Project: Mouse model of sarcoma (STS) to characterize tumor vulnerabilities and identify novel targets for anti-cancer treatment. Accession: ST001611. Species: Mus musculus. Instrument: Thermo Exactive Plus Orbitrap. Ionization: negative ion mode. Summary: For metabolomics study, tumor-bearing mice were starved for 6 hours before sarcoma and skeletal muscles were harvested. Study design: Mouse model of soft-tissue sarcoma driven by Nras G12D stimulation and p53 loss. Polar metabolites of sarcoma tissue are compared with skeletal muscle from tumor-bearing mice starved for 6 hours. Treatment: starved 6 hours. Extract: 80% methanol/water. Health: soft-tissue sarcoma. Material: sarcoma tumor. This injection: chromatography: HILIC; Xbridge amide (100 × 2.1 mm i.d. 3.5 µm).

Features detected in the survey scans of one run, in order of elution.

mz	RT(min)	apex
112.988	2.19	7.6e4
254.080	2.19	6.1e4
433.317	2.19	5.2e4
373.296	2.19	3.6e4
277.156	2.19	2.6e4
414.323	2.19	2.3e4
256.077	2.19	2.2e4
261.055	2.19	2.1e4
146.028	2.19	2.1e4
232.119	2.19	2.1e4
244.013	2.19	2.1e4
167.035	2.19	2.0e4
206.039	2.19	1.7e4
146.082	2.19	1.7e4
159.030	2.19	1.4e4
610.580	2.19	7.9e3
186.046	2.21	9.5e4
89.034	2.21	9.2e4
85.029	2.21	8.5e4
88.997	2.21	7.2e4
89.053	2.21	6.5e4
110.899	2.21	5.3e4
409.273	2.21	4.3e4
420.348	2.21	3.6e4
79.957	2.21	3.4e4
190.054	2.21	3.1e4
126.003	2.21	2.7e4
140.872	2.21	2.6e4
228.000	2.21	2.5e4
263.059	2.21	2.1e4
293.081	2.21	1.9e4
191.020	2.21	1.6e4
284.086	2.21	1.4e4
121.041	2.23	4.6e4
222.016	2.23	2.4e4
96.584	2.23	2.1e4
329.270	2.23	1.5e4
399.312	2.23	1.5e4
306.040	2.23	1.4e4
321.238	2.23	8.0e3
